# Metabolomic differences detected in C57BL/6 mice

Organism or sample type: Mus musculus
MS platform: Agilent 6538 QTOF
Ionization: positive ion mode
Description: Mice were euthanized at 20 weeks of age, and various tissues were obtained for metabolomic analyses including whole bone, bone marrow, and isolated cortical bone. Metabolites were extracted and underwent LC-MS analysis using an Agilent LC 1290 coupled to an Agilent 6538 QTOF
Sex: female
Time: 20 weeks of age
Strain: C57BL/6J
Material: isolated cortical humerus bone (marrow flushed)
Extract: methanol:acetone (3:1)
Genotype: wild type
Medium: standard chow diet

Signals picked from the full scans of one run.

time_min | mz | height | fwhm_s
19.96 | 148.906 | 2.2e3 | 14
19.96 | 173.076 | 1.7e3 | 7
19.96 | 99.998 | 1.6e3 | 8
19.96 | 267.266 | 1.2e3 | 14
19.98 | 120.968 | 7.1e3 | 63
19.98 | 100.928 | 6.9e3 | 7
19.98 | 286.276 | 1.1e3 | 10
20.01 | 162.903 | 1.2e3 | 18
20.03 | 193.928 | 2.5e3 | 25
20.03 | 110.067 | 1.5e3 | 15
20.03 | 305.239 | 1.4e3 | 20
20.03 | 150.123 | 1.3e3 | 67
20.03 | 112.046 | 1.3e3 | 20
20.05 | 289.119 | 1.3e3 | 26
20.10 | 141.957 | 7.9e3 | 16
20.10 | 149.901 | 1.6e3 | 16
20.12 | 208.906 | 1.3e3 | 12
20.12 | 203.046 | 1.2e3 | 14
20.12 | 174.947 | 1.2e3 | 18
20.14 | 217.103 | 4.0e3 | 34
20.14 | 138.101 | 2.2e3 | 19
20.14 | 215.083 | 1.5e3 | 18
20.14 | 347.125 | 1.2e3 | 48
20.19 | 158.972 | 2.9e3 | 10
20.19 | 109.099 | 1.3e3 | 44
20.21 | 108.077 | 1.2e3 | 41
20.23 | 158.976 | 3.5e3 | 7
20.23 | 239.234 | 1.4e3 | 15
20.23 | 150.912 | 1.3e3 | 11
20.23 | 1543.934 | 1.2e3 | 163
20.26 | 100.953 | 7.2e3 | 26
20.28 | 441.294 | 1.2e3 | 20
20.30 | 294.896 | 1.9e3 | 44
20.30 | 120.078 | 1.2e3 | 16
20.32 | 141.953 | 7.9e3 | 11
20.32 | 191.938 | 1.5e3 | 15
20.32 | 414.266 | 1.1e3 | 34
20.35 | 285.276 | 2.6e3 | 99
20.37 | 220.932 | 1.8e3 | 11
20.37 | 145.925 | 1.5e3 | 44
